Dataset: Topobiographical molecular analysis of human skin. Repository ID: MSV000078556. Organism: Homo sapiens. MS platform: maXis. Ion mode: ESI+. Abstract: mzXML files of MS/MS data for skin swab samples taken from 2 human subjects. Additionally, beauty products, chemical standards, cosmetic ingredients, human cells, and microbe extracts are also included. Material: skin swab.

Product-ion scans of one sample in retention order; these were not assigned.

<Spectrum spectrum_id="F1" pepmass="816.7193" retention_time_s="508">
<mz_values>799.6125 814.6118 800.6166 385.3698 429.2441 445.2301 341.3450 365.1510 618.4899 178.1191 107.9633 573.3669 587.4403 742.8707 227.1987 431.2502 95.0877 105.0333 197.2366 477.3433 485.2978 174.1573</mz_values>
<intensity_values>100 26 25 19 17 16 16 16 16 15 15 15 14 13 13 13 12 12 12 12 12 12</intensity_values>
</Spectrum>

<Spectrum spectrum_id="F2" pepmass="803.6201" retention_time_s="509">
<mz_values>413.2644 414.2687 800.6382 800.5426 415.2773 338.1082 491.3707 365.1449 243.1355 184.8951 366.1373 176.0992 189.0166 256.1627 430.2545 525.3172 150.0655 325.2135 348.2179 411.0684 465.3627 548.2805</mz_values>
<intensity_values>100 28 11 9 9 8 8 7 7 6 6 6 6 6 6 6 6 6 6 6 6 6</intensity_values>
</Spectrum>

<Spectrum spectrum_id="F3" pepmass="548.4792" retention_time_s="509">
<mz_values>539.9111 540.4102 540.9126 542.3883 173.1533 231.1925 347.2808 233.1741 175.1316 301.2188 542.8942 269.7164 277.2170 250.1952 115.1120 299.2406 427.3033 291.2245 295.2292 251.1789 296.2392 546.4363</mz_values>
<intensity_values>100 69 35 35 31 31 19 19 16 15 15 14 13 13 13 13 12 11 11 11 11 11</intensity_values>
</Spectrum>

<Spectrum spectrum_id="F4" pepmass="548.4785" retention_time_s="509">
<mz_values>540.4136 539.9106 542.3891 173.1534 540.9130 542.8898 231.1924 298.7368 295.2266 300.2882 115.1121 269.7207 117.0916 543.3882 233.1751 282.2773 327.7565 299.2377 485.3666 268.2026 337.0991 545.3891</mz_values>
<intensity_values>100 65 45 37 28 25 20 16 15 13 12 12 12 11 10 9 9 9 9 9 8 7</intensity_values>
</Spectrum>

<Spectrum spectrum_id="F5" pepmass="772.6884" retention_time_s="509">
<mz_values>755.5845 756.5892 177.1097 341.3404 712.6035 133.0833 309.1963 503.3072 243.0950 485.2882 757.6016 293.2248 352.1504 110.0620 264.1736 299.2375 106.0770 111.1180 328.2681 97.1030 131.0710 167.1085</mz_values>
<intensity_values>100 66 36 29 25 24 24 23 17 16 15 15 15 14 14 14 13 13 13 12 12 12</intensity_values>
</Spectrum>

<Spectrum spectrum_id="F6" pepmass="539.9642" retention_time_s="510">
<mz_values>537.5841 173.1530 536.5729 115.1107 289.2394 175.1335 269.7198 231.1934 330.2344 214.1497 298.7373 117.0930 234.1817 251.1842 327.7630 241.2101 113.0017 284.2947 233.1698 463.3746 525.4017 356.7773</mz_values>
<intensity_values>100 84 81 53 48 37 35 30 28 27 27 24 24 24 24 23 21 21 20 20 18 17</intensity_values>
</Spectrum>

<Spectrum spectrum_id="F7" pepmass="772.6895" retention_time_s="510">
<mz_values>755.5834 756.5909 769.5057 385.3602 425.3929 199.1229 503.3072 283.1663 303.2094 769.0717 141.1185 529.3483 265.1673 269.2456 337.1016 397.3965 99.0405 137.1005 293.2077 329.2188 365.1322 475.4333</mz_values>
<intensity_values>100 90 47 42 39 38 36 35 35 35 34 34 32 32 32 32 31 31 31 31 31 30</intensity_values>
</Spectrum>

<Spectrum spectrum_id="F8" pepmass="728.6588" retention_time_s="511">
<mz_values>711.5623 221.1377 712.5658 337.1004 341.3437 385.3699 133.0863 517.4351 338.1049 713.5651 390.8165 111.1179 155.1868 159.1125 163.0796 167.0982 183.2063 248.1994 265.1634 169.1969 178.1126 310.2067</mz_values>
<intensity_values>100 38 28 21 21 20 15 14 12 11 11 10 10 9 9 9 9 9 9 9 9 9</intensity_values>
</Spectrum>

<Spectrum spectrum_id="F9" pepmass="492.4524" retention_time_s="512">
<mz_values>209.1518 227.1660 127.1118 109.1005 191.1426 123.0820 99.0445 210.1602 235.1352 143.1059 137.0960 151.1119 147.1158 203.1796 161.1305 489.3524 121.1043 305.1273 135.1127 173.1301 223.1362 243.8801</mz_values>
<intensity_values>100 33 30 20 15 14 13 12 12 12 12 12 11 10 10 9 9 9 8 8 8 8</intensity_values>
</Spectrum>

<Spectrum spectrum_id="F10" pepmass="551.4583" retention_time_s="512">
<mz_values>548.9272 548.4258 539.9123 542.3900 540.4150 542.8892 549.4239 540.9175 173.1534 174.1584 543.3974 541.4203 549.9279 298.7335 115.1115 301.2173 214.1556 117.0898 327.7641 549.8845 175.1287 231.1961</mz_values>
<intensity_values>100 81 69 60 53 38 36 36 34 24 22 20 20 18 18 17 15 15 15 12 12 12</intensity_values>
</Spectrum>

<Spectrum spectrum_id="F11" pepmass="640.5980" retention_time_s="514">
<mz_values>623.5098 624.5121 177.1127 341.3379 221.1371 371.2285 133.0866 625.5130 265.1637 337.1034 638.4519 385.3662 309.2791 327.1992 309.1958 365.1388 141.1656 217.0831 343.2746 626.5215 190.0978 427.4214</mz_values>
<intensity_values>100 37 20 20 17 16 13 12 11 10 9 8 7 6 6 5 5 5 5 5 5 5</intensity_values>
</Spectrum>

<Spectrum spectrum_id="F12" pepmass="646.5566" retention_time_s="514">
<mz_values>337.0997 309.2813 644.4678 292.2281 626.5266 307.1461 269.7125 475.3251 528.6260 249.2092 167.1754 335.2178 463.8427 136.0549 200.1428 363.3157 117.0964 338.1036 109.0984 209.1217 255.2278 393.3443</mz_values>
<intensity_values>100 62 60 58 58 56 52 50 50 48 46 46 46 44 44 44 42 42 40 40 40 40</intensity_values>
</Spectrum>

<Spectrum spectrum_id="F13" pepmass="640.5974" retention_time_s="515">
<mz_values>623.5058 624.5142 371.2283 133.0872 341.3397 177.1135 423.3606 385.3637 625.5163 353.2208 183.2092 221.1373 265.1619 372.2308 386.3732 342.3428 253.2971 638.5317 269.7322 581.4846 113.0653 537.4771</mz_values>
<intensity_values>100 49 25 20 17 15 12 12 11 9 8 7 7 7 7 6 6 6 6 6 5 5</intensity_values>
</Spectrum>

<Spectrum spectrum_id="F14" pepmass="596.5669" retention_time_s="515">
<mz_values>579.4833 580.4851 581.4885 327.2002 341.3452 177.1125 385.3654 133.0853 386.3749 221.1351 117.0932 447.4060 297.3167 406.3597 561.5072 131.0757 429.3989 593.4601 411.3608 578.6926 93.0705 113.1520</mz_values>
<intensity_values>100 51 16 16 12 12 11 9 8 7 6 6 5 5 5 5 5 5 5 5 5 4</intensity_values>
</Spectrum>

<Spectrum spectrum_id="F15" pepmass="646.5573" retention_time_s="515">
<mz_values>337.1024 643.4894 365.1329 146.1096 131.1075 135.1151 199.1568 335.1489 173.1512 233.1789 235.1627 285.1508 107.0862 214.1508 221.0798 107.9675 185.1358 243.1758 301.2257 322.2049 184.8843 240.2453</mz_values>
<intensity_values>100 53 44 33 30 30 30 30 28 28 28 28 27 27 27 26 26 26 26 26 25 25</intensity_values>
</Spectrum>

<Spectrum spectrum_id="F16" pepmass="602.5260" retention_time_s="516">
<mz_values>365.1398 221.1403 337.1025 366.1364 599.4479 169.1609 588.5331 261.1114 588.4578 223.1334 359.2608 465.3517 183.0263 283.2604 321.0603 518.3928 95.0858 222.2018 389.2738 121.1020 172.1401 254.1301</mz_values>
<intensity_values>100 52 49 49 39 36 35 34 32 31 31 31 30 30 30 30 29 29 29 27 27 27</intensity_values>
</Spectrum>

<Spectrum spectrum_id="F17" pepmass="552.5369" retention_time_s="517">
<mz_values>535.4573 536.4609 283.1763 177.1100 133.0841 221.1405 385.3675 341.3418 537.4668 297.3160 491.4254</mz_values>
<intensity_values>100 38 18 14 13 10 9 7 6 4 4</intensity_values>
</Spectrum>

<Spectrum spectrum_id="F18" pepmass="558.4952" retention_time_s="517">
<mz_values>556.4462 192.1815 246.1490 555.3264 209.1521 189.1615 96.0577 297.2222 495.3929 145.1234 162.1341 177.1641 493.4061 170.0879 188.0992 537.3848 543.4538 291.1891 315.2722 437.2444 437.3609 503.4159</mz_values>
<intensity_values>100 81 78 78 73 70 68 65 65 62 62 62 62 59 59 59 59 57 57 57 57 57</intensity_values>
</Spectrum>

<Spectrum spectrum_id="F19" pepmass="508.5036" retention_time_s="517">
<mz_values>491.4304 492.4357 239.1488 133.0885 253.2901 493.4372 385.3649 95.0838 297.3113 341.3439 342.3426 117.0879 177.1092 151.0994 191.1053 221.1381 403.3804 505.4031 215.2007 423.2349 494.4531 105.0781</mz_values>
<intensity_values>100 41 21 18 8 8 8 7 7 7 7 7 6 6 6 6 5 5 4 4 4 4</intensity_values>
</Spectrum>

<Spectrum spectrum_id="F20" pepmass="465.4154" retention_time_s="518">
<mz_values>447.4110 195.1261 239.1678 448.4117 95.0896 185.0114 188.0992 421.3530 463.3923 91.0539 244.1317 135.1173 209.1592 251.1624 422.3601 201.1597 396.2997 429.3187 127.0729 163.0722 207.1311 293.1944</mz_values>
<intensity_values>100 70 61 50 45 45 45 45 45 41 41 38 38 38 38 36 36 36 34 34 34 34</intensity_values>
</Spectrum>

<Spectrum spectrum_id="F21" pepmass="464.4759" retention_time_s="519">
<mz_values>447.4047 195.1224 448.4078 133.0855 449.4127 177.1120 341.3414 196.1259</mz_values>
<intensity_values>100 32 20 11 8 6 3 3</intensity_values>
</Spectrum>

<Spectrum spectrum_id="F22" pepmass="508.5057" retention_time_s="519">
<mz_values>491.4308 492.4324 239.1498 133.0852 341.3417 493.4295 199.1710 477.3523 219.2213 275.2365 195.1229 253.2903 419.8224 505.3849 141.1628 149.1051 221.1395 221.1791 177.1113 227.1641 366.1527 164.1048</mz_values>
<intensity_values>100 43 26 22 12 8 6 6 5 5 5 5 5 5 5 5 5 5 5 5 5 4</intensity_values>
</Spectrum>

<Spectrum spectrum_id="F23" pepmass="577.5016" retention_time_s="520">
<mz_values>568.9328 569.4343 173.1525 233.1742 337.1031 571.9161 569.9281 365.1380 269.7217 575.4180 231.1975 117.0902 289.2390 241.2018 536.5747 291.2165 571.4085 572.4155 445.3394 574.4550 567.9383 243.1764</mz_values>
<intensity_values>100 82 58 38 34 33 31 28 27 25 25 22 22 20 20 17 17 17 16 16 15 13</intensity_values>
</Spectrum>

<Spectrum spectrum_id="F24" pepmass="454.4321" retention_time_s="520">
<mz_values>436.3786 437.3796 438.3821 415.3477 111.0465 94.0668 121.0995 196.1299 201.1401 214.1201 165.1917 177.1007 178.1182 314.7536 419.3540 147.1184 327.8293 110.0623 112.0873 123.0992 135.0782 404.3640</mz_values>
<intensity_values>100 43 22 13 13 11 11 10 10 10 9 9 9 9 9 9 9 8 8 8 8 8</intensity_values>
</Spectrum>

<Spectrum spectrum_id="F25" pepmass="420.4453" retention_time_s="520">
<mz_values>151.0964 403.3779 133.0855 404.3786 253.2886 337.1049 155.1796 107.0717 125.1326 152.1005 217.1543 327.2713 405.3830 341.3469 134.0894 249.0587 127.1454 243.1758 183.2126 141.1154 149.0249 174.1442</mz_values>
<intensity_values>100 97 38 24 10 7 7 6 5 5 5 5 5 5 4 4 3 3 3 3 3 3</intensity_values>
</Spectrum>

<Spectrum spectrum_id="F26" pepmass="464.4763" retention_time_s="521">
<mz_values>447.4062 448.4084 195.1239 177.1109 133.0848 313.3088 196.1291 114.1419 341.3354 215.1891 255.2629 333.2950 125.1304 134.0876 211.2406 412.7512 425.3975 447.4985 184.2198 206.8851 374.3590</mz_values>
<intensity_values>100 38 38 11 10 9 6 5 4 4 4 4 3 3 3 3 3 3 3 3 3</intensity_values>
</Spectrum>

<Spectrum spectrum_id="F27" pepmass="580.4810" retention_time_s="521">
<mz_values>577.9497 577.4484 578.4469 568.9331 173.1537 569.4338 571.9116 571.4087 327.7579 578.9468 117.0923 301.2149 569.9365 231.1946 371.2395 115.1125 560.5074 185.1385 270.2241 311.2188 272.1987 269.7191</mz_values>
<intensity_values>100 70 65 65 46 41 35 33 19 19 18 18 18 12 11 11 11 10 10 9 9 9</intensity_values>
</Spectrum>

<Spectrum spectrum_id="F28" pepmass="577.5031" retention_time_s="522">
<mz_values>568.9328 569.4360 173.1533 571.4103 117.0910 115.1118 571.9107 569.9385 269.7187 298.7382 289.2368 233.1727 337.1039 270.2177 570.4390 347.2768 356.7824 231.1946 327.7597 241.2007 185.1321 365.1369</mz_values>
<intensity_values>100 53 33 21 17 17 16 15 14 13 10 8 8 7 7 6 6 6 6 6 5 5</intensity_values>
</Spectrum>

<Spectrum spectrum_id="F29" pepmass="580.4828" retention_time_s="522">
<mz_values>577.9466 578.4503 577.4448 569.4337 173.1528 568.9322 569.9374 571.4119 571.9125 269.7165 115.1108 233.1731 231.1967 214.1537 570.4363 578.9506 272.1941 117.0928 572.4152 570.9479 298.7402 327.7589</mz_values>
<intensity_values>100 63 61 40 38 36 32 23 18 16 15 14 13 12 11 10 9 9 9 8 8 7</intensity_values>
</Spectrum>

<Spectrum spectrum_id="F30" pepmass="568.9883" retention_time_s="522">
<mz_values>231.1934 173.1533 269.7230 233.1733 174.1555 117.0900 115.1112 270.7224 298.7376 289.2344 250.1952 301.2116 356.7771 234.1836 255.1611 251.1859 552.4990 369.2583 327.7550 503.3622 291.2140 175.1377</mz_values>
<intensity_values>100 82 67 63 51 46 36 32 32 32 31 31 31 29 29 28 28 27 27 26 25 24</intensity_values>
</Spectrum>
